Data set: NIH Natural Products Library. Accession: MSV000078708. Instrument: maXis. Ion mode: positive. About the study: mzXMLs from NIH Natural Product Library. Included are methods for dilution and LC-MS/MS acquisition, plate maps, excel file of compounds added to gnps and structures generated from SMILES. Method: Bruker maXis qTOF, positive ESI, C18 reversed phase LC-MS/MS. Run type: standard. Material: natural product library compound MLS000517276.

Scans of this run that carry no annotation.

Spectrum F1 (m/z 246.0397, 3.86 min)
strong (>30%): 105.998 119.060 121.078 123.055 128.925 132.047 132.102 147.055 172.116 187.016
medium (5-30%): 105.848 153.943 163.984 186.013 190.033 206.045 216.027 220.018 220.996 223.041 231.051 232.984

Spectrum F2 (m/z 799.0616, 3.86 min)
strong (>30%): 411.163
medium (5-30%): 138.052 165.053 166.064 237.103 248.023 263.097 269.105 276.031 314.112 315.110 408.126 409.128 411.218 411.963 412.166 412.210 431.106 455.135 555.959 684.068 701.159

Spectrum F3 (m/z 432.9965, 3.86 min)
strong (>30%): 160.037 161.042 199.020 209.104 212.874 236.861 249.039 285.081 286.079 287.085 319.214 334.098 387.149 413.160 431.267
medium (5-30%): 178.985 274.902 291.088 315.078 327.261 350.088 360.169

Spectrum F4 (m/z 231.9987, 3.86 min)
strong (>30%): 119.067 121.072 122.077 147.059 154.010 175.050 178.208 193.057 203.020 204.013 204.995 221.020 223.040
medium (5-30%): 106.000 112.990 120.018 133.904 135.998 175.069 184.921 185.000 191.058

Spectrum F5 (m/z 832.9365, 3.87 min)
strong (>30%): 165.054
medium (5-30%): 104.900 150.028 257.061 336.022 371.958 389.149 399.114 412.177 422.079 433.131 445.300 448.069 449.078 450.073 467.080 467.121 468.086 489.032 638.625 687.894 728.240

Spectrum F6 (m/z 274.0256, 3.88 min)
strong (>30%): 119.060 147.055
medium (5-30%): 105.055 106.026 120.064 121.071 128.957 134.102 135.057 142.045 148.057 175.042 198.936 201.101 252.057
weak (<5%): 206.030

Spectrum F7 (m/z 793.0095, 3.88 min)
strong (>30%): 165.055 246.019 408.133
medium (5-30%): 166.057 210.099 247.021 409.139 411.161
weak (<5%): 185.105 221.024 410.132

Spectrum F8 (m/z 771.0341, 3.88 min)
strong (>30%): 165.055
medium (5-30%): 163.123 166.057 182.082 205.079 206.080 386.151 387.154
weak (<5%): 120.081 146.095 150.030 164.125 165.100 167.065 207.074 224.036 388.148

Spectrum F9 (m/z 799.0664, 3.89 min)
strong (>30%): 165.054 411.163 412.166
medium (5-30%): 124.126 138.056 165.996 166.059 167.059 168.044 210.101 221.029 246.022 246.127 248.024 268.107 269.109 314.109 315.117 337.226 367.186 412.237 413.167

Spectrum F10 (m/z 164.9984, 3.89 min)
strong (>30%): 106.049 107.012 108.030 118.070 120.023 122.037 128.059 146.099 150.034

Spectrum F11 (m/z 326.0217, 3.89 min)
strong (>30%): 118.069 120.080 122.057 129.057 130.067 132.072 134.976 138.125 144.079 146.097 163.123 164.127 171.090 187.021 188.119 205.079 206.079 213.030 251.053 259.085 266.255 301.008

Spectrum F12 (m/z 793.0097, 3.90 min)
strong (>30%): 165.055 246.020 408.134
medium (5-30%): 166.059 210.099 247.022 409.137 411.167
weak (<5%): 211.102 221.027 248.017 427.139

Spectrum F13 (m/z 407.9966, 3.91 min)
strong (>30%): 147.056 165.055 246.123 263.097 314.108
medium (5-30%): 119.060 121.078 136.882 138.051 166.056 167.057 171.049 175.051 205.028 215.044 237.021 247.123 268.103 279.068 383.132 383.167 401.143

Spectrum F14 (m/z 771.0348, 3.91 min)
strong (>30%): 165.055
medium (5-30%): 163.121 166.060 182.079 205.080 386.153
weak (<5%): 113.953 120.084 129.926 150.035 153.852 162.834 164.813 206.079 207.079 385.135 387.159 467.131 530.087

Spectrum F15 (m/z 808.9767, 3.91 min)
strong (>30%): 165.054 261.994 314.107 411.163 420.142 424.102 425.112
medium (5-30%): 262.995 263.987 296.111 403.095 428.135 445.162 449.108 467.140 468.117 581.316 594.121 597.118 610.577 712.213 761.832

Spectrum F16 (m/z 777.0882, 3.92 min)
strong (>30%): 165.055 246.122 247.126 274.117
medium (5-30%): 116.072 121.071 147.055 163.122 164.127 166.059 169.966 175.050 205.080 207.076 223.078 241.132 275.120 386.149 387.163 433.147 484.137 660.685

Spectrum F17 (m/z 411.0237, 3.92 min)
strong (>30%): 138.053 147.057 165.054 263.097 268.105 314.112 315.114
medium (5-30%): 119.058 121.074 139.060 150.034 166.071 205.028 215.042 246.125 247.120 255.108 296.104 313.670 316.120 383.162 401.145

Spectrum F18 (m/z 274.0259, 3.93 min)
strong (>30%): 119.060 147.056 148.063
medium (5-30%): 120.042 120.060 121.076 129.888 130.042 132.047 145.064 146.930 149.080 149.107 149.898 160.065 175.050 187.024 207.069 209.055 212.912 227.034 228.946

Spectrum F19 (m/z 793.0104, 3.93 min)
strong (>30%): 165.055 246.019 408.130
medium (5-30%): 116.071 143.856 147.051 150.030 166.076 167.188 185.102 186.119 210.097 247.023 259.133 310.867 409.137 411.155 412.176 433.158 455.143 515.891 578.661

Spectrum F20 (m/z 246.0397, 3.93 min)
strong (>30%): 95.064 119.035 119.063 121.072 131.033 141.015 142.986 144.035 146.056 147.056 148.054 163.055 169.961 175.058 185.000 216.033 223.037 224.016 235.130 237.021 244.263
medium (5-30%): 120.066

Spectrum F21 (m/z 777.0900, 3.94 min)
strong (>30%): 246.124 274.120
medium (5-30%): 116.069 117.073 121.073 147.057 150.032 165.052 166.058 173.896 175.049 196.808 241.744 246.020 247.131 275.126 386.154 388.156 433.146 445.172 485.171 545.112

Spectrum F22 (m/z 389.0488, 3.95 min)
strong (>30%): 147.056
medium (5-30%): 119.060 121.077 148.057 165.054 175.049 246.123
weak (<5%): 116.070 118.067 149.067 150.032 166.057 175.122 176.052 195.113 205.075 218.127 247.126

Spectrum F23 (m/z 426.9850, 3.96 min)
strong (>30%): 132.988 159.059 165.051 173.138 176.985 189.000 203.004 205.014 205.034 219.092 297.067 311.052 317.073 331.973 332.103 385.115 403.143 425.224
medium (5-30%): 223.039 241.057 260.856 341.236

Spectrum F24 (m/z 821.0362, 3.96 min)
strong (>30%): 104.005 156.943 246.126 285.085 340.817 433.146 434.156 449.108 473.172 511.965 580.059 598.013 638.267 668.329 729.003 733.183 784.053
medium (5-30%): 172.061 435.135 458.896 657.139 665.040

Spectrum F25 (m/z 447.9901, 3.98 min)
strong (>30%): 102.066 107.012 140.090 142.044 182.072 211.233 217.011 225.112 226.132 227.113 233.080 250.102 262.108 310.081 338.887 414.171
medium (5-30%): 165.060 212.845 223.093 234.990 269.062 332.230

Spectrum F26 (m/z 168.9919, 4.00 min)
strong (>30%): 151.037
medium (5-30%): 95.054 96.054 108.021 123.057

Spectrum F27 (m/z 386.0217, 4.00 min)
strong (>30%): 107.014 119.063 147.055 165.056
medium (5-30%): 101.955 119.093 120.082 133.076 134.051 141.967 144.066 146.092 150.028 163.123 166.058 195.103 205.079 206.082 215.957 246.125 289.098 328.934

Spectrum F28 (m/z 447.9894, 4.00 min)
strong (>30%): 142.043 165.054 182.074 184.070 225.116 227.113
medium (5-30%): 120.079 143.044 144.038 145.055 150.030 156.057 157.165 166.059 182.127 183.075 196.086 205.087 225.161 226.121 233.087 250.111

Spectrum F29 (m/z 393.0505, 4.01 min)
strong (>30%): 149.025 152.143 152.185 153.151 165.049 167.067 170.153 285.980 391.244
medium (5-30%): 107.014 210.904 240.088 245.141 266.844 270.782 281.197 322.876
weak (<5%): 191.804

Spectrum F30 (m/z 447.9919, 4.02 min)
strong (>30%): 142.043 165.055 182.074 184.071 225.115
medium (5-30%): 106.067 107.013 143.046 144.040 146.101 154.067 166.059 175.042 183.078 223.096 223.118 226.117 227.111 250.114 296.211 310.068 414.167

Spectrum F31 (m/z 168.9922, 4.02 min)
strong (>30%): 151.037
medium (5-30%): 95.054 95.122 108.020 132.936 136.019 152.043 152.075

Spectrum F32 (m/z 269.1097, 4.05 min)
strong (>30%): 143.075 157.095 158.096
medium (5-30%): 120.835 124.111 132.081 136.975 144.076 148.995 157.929 159.095 161.109 165.051 179.985 194.082 206.997 261.027

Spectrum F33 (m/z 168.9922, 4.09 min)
strong (>30%): 108.020 151.038
medium (5-30%): 95.050 96.055 109.025 110.033 123.042 123.062 124.057 136.015 152.035 153.139
weak (<5%): 152.055

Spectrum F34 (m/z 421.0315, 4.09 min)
strong (>30%): 115.039 117.069 122.057 123.062 135.055 146.063 151.041 172.069 173.063 173.085 174.077 189.103 190.011 191.085 191.118 284.145 287.946 298.975 315.113 370.984 403.236 419.107

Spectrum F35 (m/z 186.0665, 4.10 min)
strong (>30%): 95.053 108.017 120.951 136.022 151.039
medium (5-30%): 113.007

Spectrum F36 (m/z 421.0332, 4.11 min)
strong (>30%): 119.085 134.065 142.154 147.068 160.075 173.084 175.053 189.101 191.137 193.013 197.155 205.987 218.895 219.116 232.073 245.035 267.963 315.286 359.210 359.935 377.216 404.079

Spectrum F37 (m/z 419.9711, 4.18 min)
strong (>30%): 120.079 131.072 183.993 199.015 201.014 205.078 206.087 227.013 335.190
medium (5-30%): 107.879 114.915 118.066 140.969 146.114 161.109 163.122 172.006 176.079 221.986 259.092 307.134 317.964

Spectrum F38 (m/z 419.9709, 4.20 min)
strong (>30%): 146.097 163.123 199.016 205.080
medium (5-30%): 109.870 115.056 120.079 121.080 129.108 133.089 136.026 142.969 147.097 183.992 185.994 200.019 201.012 201.992 203.995 206.079 249.086 365.115

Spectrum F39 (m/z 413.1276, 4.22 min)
strong (>30%): 157.992 161.114 213.013 222.944 241.091 254.017 258.912 279.158 298.152 309.048 313.874 331.212 351.888
medium (5-30%): 277.206

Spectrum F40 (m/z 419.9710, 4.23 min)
strong (>30%): 146.098 163.124 183.992 199.015 201.014 205.079
medium (5-30%): 104.052 118.067 119.075 120.081 130.071 131.074 140.976 157.994 164.125 172.101 184.997 185.991 188.118 200.016 202.002 362.883

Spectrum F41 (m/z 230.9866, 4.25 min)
strong (>30%): 216.043
medium (5-30%): 120.021 131.049 132.058 148.016 160.050 176.010 187.038 188.047 217.045
weak (<5%): 133.061 135.008 135.043 145.032 177.017 192.041 218.044

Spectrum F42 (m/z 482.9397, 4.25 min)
strong (>30%): 253.046
medium (5-30%): 238.024 254.050 255.056
weak (<5%): 105.039 125.061 160.053 195.026 198.889 217.258 223.150 234.895 237.094 239.025 240.022 248.142 251.050 253.180 271.047 287.038 343.144 369.161

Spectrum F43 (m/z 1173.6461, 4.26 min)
strong (>30%): 253.046
medium (5-30%): 107.976 141.886 204.983 253.080 253.275 253.849 254.052 335.752 469.173 682.778 732.861 741.854 770.228 783.630 793.887 822.887 828.738 922.794 941.039 979.080 1080.825

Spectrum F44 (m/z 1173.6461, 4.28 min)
strong (>30%): 253.044
medium (5-30%): 129.992 218.039 219.744 238.032 253.925 321.169 352.225 394.922 466.078 483.096 589.029 641.011 705.567 806.018 809.565 877.576 910.730 927.013 943.960 1136.412 1165.683

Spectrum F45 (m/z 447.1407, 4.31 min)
strong (>30%): 111.140 122.149 131.118 147.061 153.953 197.099 243.173 274.942 285.916 307.194 317.085 321.973 331.137 340.980 341.116 380.253 389.263 390.840 392.037 397.958 403.876 416.821

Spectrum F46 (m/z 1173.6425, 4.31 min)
strong (>30%): 253.049
medium (5-30%): 132.986 254.058 255.052 269.027 346.852 453.820 541.814 549.065 585.731 648.679 665.904 667.086 667.693 681.687 742.837 775.147 781.148 839.753 870.323 871.016 896.856

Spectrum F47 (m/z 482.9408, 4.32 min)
strong (>30%): 253.047
medium (5-30%): 238.025 254.050
weak (<5%): 255.051

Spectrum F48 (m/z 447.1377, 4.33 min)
strong (>30%): 109.098 185.991 199.018 230.920 247.910 253.045 260.986 287.129 319.047 326.668 341.237 445.275
medium (5-30%): 187.081 224.882 266.820 321.733 342.812

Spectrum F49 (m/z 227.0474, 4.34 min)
strong (>30%): 98.965 101.955 120.023 121.021 129.922 131.049 132.056 133.096 138.974 145.028 159.039 160.048 172.126 187.032 188.046 194.021 197.119 198.028 216.041 217.044
medium (5-30%): 148.018 193.915

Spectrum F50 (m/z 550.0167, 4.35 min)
strong (>30%): 118.071 150.032 151.077 163.124 165.046 177.115 205.084 206.087 207.051 251.255 253.049 258.061 329.101 405.934
medium (5-30%): 114.968 165.064 172.924 220.934 228.034 240.042 324.653 330.105

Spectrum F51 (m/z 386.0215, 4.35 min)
strong (>30%): 124.119 150.035 158.077 165.056 166.055 196.097 205.073 211.121 240.900 246.130 253.053 373.180
medium (5-30%): 97.991 192.930 321.365

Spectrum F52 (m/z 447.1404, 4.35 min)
strong (>30%): 166.004 189.096 201.010 232.905 238.020 266.064 403.040 445.287
medium (5-30%): 173.941 332.928

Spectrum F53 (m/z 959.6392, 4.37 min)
strong (>30%): 135.002 294.162 310.951 456.057 545.795 564.855 600.752 632.929 636.815 654.836 679.739 684.729 690.141 721.713 752.054 778.624 791.864
medium (5-30%): 382.033 664.789 672.798 826.825 914.770

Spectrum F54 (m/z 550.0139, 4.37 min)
strong (>30%): 151.074 152.077 163.129 165.059 166.055 205.076 229.925 239.022 253.817 254.226 259.938 269.076 283.186 319.228 324.140 329.103 330.092 341.204 366.196 423.806 486.764 503.209

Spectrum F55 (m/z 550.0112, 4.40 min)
strong (>30%): 95.012 115.959 120.079 120.901 130.065 146.097 151.073 163.123 164.916 165.118 166.053 192.999 205.082 232.926 247.985 248.095 284.072 329.101 403.100 414.269 476.830 517.285

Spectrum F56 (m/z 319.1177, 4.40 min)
strong (>30%): 106.992 107.089 109.094 133.101 133.104 135.120 136.124 156.871 160.118 163.020 171.112 193.124 199.133 205.051 206.056 213.165 222.152 236.904 256.207 259.089 263.086 279.192

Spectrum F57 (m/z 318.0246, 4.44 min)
strong (>30%): 133.101 145.098 159.041 169.103 172.111 175.142 177.055 178.972 205.051 207.039 262.075 280.944
medium (5-30%): 198.019 203.127 204.050 205.893 290.172

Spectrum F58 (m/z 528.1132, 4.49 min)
strong (>30%): 174.127 264.091 310.151
medium (5-30%): 144.083 165.069 186.108 211.086 258.122 265.094 282.173 284.128 309.164 311.159 344.812 373.968 374.118 378.036 400.201 413.099 466.865 509.389 525.269

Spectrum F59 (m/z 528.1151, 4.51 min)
strong (>30%): 144.083 174.124 185.106 239.074 256.106 282.156 308.926 310.153 311.155
medium (5-30%): 110.033 133.982 156.926 167.075 175.135 205.094 211.086 234.131 241.122 245.050 262.105 275.159 378.996

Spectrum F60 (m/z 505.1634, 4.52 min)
strong (>30%): 161.868 164.923 174.850 211.074 229.048 239.151 250.993 261.104 266.171 269.056 303.909 345.222 348.830 353.874 377.459 377.811 391.792 393.843 432.669 445.253 469.276 492.286

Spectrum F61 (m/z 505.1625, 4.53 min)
strong (>30%): 105.033 126.150 164.947 229.184 233.081 273.172 298.885 302.914 323.231 330.842 349.124 385.323 395.104 410.841 414.066 417.219 441.440 448.152 449.869 476.248 481.025 503.589

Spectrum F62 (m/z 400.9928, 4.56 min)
strong (>30%): 118.070 120.080 146.095 163.125 331.013
medium (5-30%): 127.162 130.065 160.105 169.007 172.099 177.137 180.014 185.005 202.135 206.096 236.025 302.028 313.028 315.039 345.039 391.075 393.043

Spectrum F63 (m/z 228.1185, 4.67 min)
strong (>30%): 105.944 119.087 145.028 179.945 216.031 216.056
medium (5-30%): 157.098 164.908 197.104
